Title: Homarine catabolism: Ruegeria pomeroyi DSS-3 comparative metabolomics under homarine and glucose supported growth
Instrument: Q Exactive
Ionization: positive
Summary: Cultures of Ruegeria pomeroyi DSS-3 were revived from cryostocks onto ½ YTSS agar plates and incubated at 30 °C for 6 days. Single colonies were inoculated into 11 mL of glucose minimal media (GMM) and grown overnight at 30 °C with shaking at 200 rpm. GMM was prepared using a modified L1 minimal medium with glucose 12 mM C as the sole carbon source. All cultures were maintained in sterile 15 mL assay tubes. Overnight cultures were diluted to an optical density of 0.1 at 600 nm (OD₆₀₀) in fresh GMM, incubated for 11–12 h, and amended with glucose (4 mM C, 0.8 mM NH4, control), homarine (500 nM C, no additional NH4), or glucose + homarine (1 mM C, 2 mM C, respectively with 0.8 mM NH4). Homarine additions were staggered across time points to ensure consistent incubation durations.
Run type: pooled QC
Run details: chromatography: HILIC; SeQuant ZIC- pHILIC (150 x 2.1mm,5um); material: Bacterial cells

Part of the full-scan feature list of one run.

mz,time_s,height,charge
95.050,1288,4.8e4,-
270.012,1288,1.6e4,-
181.939,1289,5.8e4,-
222.966,1289,4.1e4,-
199.950,1290,2.3e4,-
195.065,1290,1.8e4,-
104.050,1290,1.7e4,-
256.101,1291,2.6e4,-
280.956,1291,2.2e4,-
169.086,1291,1.6e4,-
121.076,1292,1.6e4,-
95.050,1293,4.9e4,-
82.538,1293,3.2e4,-
185.941,1294,2.1e4,-
392.288,1296,1.8e4,-
95.050,1298,5.6e4,-
94.546,1298,4.2e4,-
179.035,1299,2.2e4,-
523.895,1299,1.8e4,-
198.185,1300,2.0e4,-
94.546,1300,4.0e4,-
130.933,1300,2.0e4,-
140.067,1301,1.8e4,-
156.983,1301,1.7e4,-
154.990,1301,1.6e4,-
188.942,1303,1.9e4,-
260.912,1303,1.6e4,-
128.107,1304,2.2e4,-
492.323,1304,1.8e4,-
179.093,1305,1.9e4,-
208.039,1306,1.6e4,-
227.248,1307,1.6e4,-
300.977,1308,1.9e4,-
166.098,1308,1.9e4,-
139.075,1309,1.6e4,-
136.950,1310,2.5e4,-
144.077,1310,1.8e4,-
123.100,1311,6.7e4,-
94.546,1311,3.8e4,-
120.056,1311,1.7e4,-
343.296,1312,1.8e4,-
112.112,1313,5.4e4,-
164.034,1313,1.8e4,-
216.095,1314,2.2e4,-
200.034,1314,1.6e4,-
178.963,1315,1.7e4,-
243.032,1315,1.6e4,-
103.087,1316,6.7e4,-
389.906,1316,1.8e4,-
196.975,1317,1.8e4,-
523.895,1317,1.7e4,-
119.083,1318,1.6e4,-
164.136,1319,2.1e4,-
289.958,1319,2.0e4,-
162.929,1320,5.4e4,-
124.087,1320,3.8e4,-
199.169,1320,1.7e4,-
221.071,1321,1.7e4,-
95.050,1322,5.6e4,-
156.983,1322,1.8e4,-
270.012,1323,1.7e4,-
155.107,1326,1.6e4,-
193.159,1327,1.7e4,-
76.040,1327,1.6e4,-
319.937,1327,1.6e4,-
453.975,1328,1.7e4,-
139.087,1328,1.6e4,-
95.050,1329,5.5e4,-
103.051,1330,8.2e4,-
197.972,1330,1.8e4,-
362.928,1330,1.7e4,-
187.945,1330,1.6e4,-
94.546,1331,3.9e4,-
220.990,1332,1.7e4,-
284.927,1332,1.6e4,-
95.050,1333,7.0e4,-
128.954,1334,1.1e5,-
139.075,1334,1.8e4,-
198.185,1334,1.6e4,-
172.097,1335,1.6e4,-
165.051,1336,1.6e4,-
223.097,1337,1.2e5,1
112.051,1337,5.7e4,-
172.116,1338,1.8e4,-
136.946,1338,1.8e4,-
164.007,1338,1.7e4,-
93.045,1339,1.7e4,-
164.034,1340,1.9e4,-
434.930,1340,1.8e4,-
260.912,1341,2.0e4,-
390.940,1342,1.8e4,-
122.060,1342,1.6e4,-
95.050,1343,5.6e4,-
167.107,1343,2.1e4,-
523.896,1343,1.7e4,-
141.091,1344,1.9e4,-
168.077,1344,1.7e4,-
142.123,1344,1.7e4,-
121.076,1344,1.6e4,-
88.076,1345,1.3e5,-
119.082,1345,5.4e4,-
159.008,1345,1.7e4,-
304.992,1346,1.7e4,-
177.055,1347,1.4e5,-
120.973,1347,1.1e5,-
183.102,1347,1.7e4,-
87.092,1348,1.1e5,-
154.990,1348,7.2e4,-
226.180,1348,2.9e4,-
179.035,1348,2.5e4,-
170.027,1348,2.0e4,-
236.073,1348,1.9e4,-
151.097,1348,1.9e4,-
179.093,1348,1.8e4,-
127.050,1348,1.8e4,-
166.050,1348,1.7e4,-
62.983,1349,5.2e4,-
150.027,1349,4.2e4,-
169.123,1349,1.7e4,-
175.123,1349,1.6e4,-
180.102,1349,1.6e4,-
226.937,1351,1.8e4,-
193.159,1351,1.8e4,-
104.050,1352,1.8e4,-
137.984,1354,1.0e5,-
414.981,1356,2.0e4,-
119.082,1357,3.7e4,-
240.143,1357,1.8e4,-
94.546,1358,5.0e4,-
208.039,1358,1.9e4,-
183.939,1359,1.6e4,-
73.077,1360,1.3e5,-
154.990,1360,1.0e5,-
102.067,1360,8.0e4,-
117.066,1360,7.2e4,-
69.046,1360,5.8e4,-
272.143,1360,5.6e4,-
76.076,1360,4.3e4,-
131.082,1360,3.5e4,-
96.056,1360,3.1e4,-
117.103,1360,2.4e4,-
86.097,1360,1.9e4,-
170.027,1360,1.7e4,-
304.937,1361,2.9e4,-
120.056,1361,2.0e4,-
95.050,1362,7.1e4,-
244.935,1362,2.8e4,-
121.973,1362,2.2e4,-
201.973,1363,1.7e4,-
227.247,1363,1.7e4,-
178.963,1363,1.6e4,-
221.987,1364,2.4e4,-
187.978,1364,1.8e4,-
125.096,1364,1.7e4,-
94.546,1365,5.0e4,-
112.062,1365,4.1e4,-
120.091,1365,2.7e4,-
221.071,1368,2.0e4,-
210.072,1368,1.8e4,-
96.081,1368,1.6e4,-
163.098,1369,1.8e4,-
169.122,1369,1.7e4,-
227.248,1370,2.0e4,-
185.058,1371,2.0e4,-
130.050,1371,1.6e4,-
144.102,1372,2.3e4,-
172.097,1372,1.9e4,-
116.002,1373,1.1e5,-
434.930,1373,2.0e4,-
164.107,1373,1.6e4,-
95.050,1374,8.3e4,-
236.953,1374,3.6e4,-
166.098,1374,2.0e4,-
154.123,1374,1.7e4,-
165.031,1376,1.8e4,-
91.543,1376,1.8e4,-
453.974,1376,1.8e4,-
305.936,1376,1.7e4,-
199.950,1376,1.7e4,-
195.975,1376,1.2e5,-
116.082,1376,2.4e4,-
172.116,1376,1.9e4,-
220.990,1376,1.9e4,-
302.925,1376,1.7e4,-
345.916,1377,2.0e4,-
104.050,1377,1.9e4,-
133.061,1377,1.9e4,-
164.034,1377,1.6e4,-
183.939,1377,1.6e4,-
212.986,1378,3.9e4,-
179.054,1380,2.0e4,-
92.037,1381,8.9e4,-
185.023,1382,2.1e4,-
171.044,1382,1.8e4,-
224.988,1382,1.7e4,-
239.985,1383,5.1e4,-
139.123,1383,2.0e4,-
259.963,1383,1.9e4,-
184.029,1383,1.9e4,-
139.087,1383,1.9e4,-
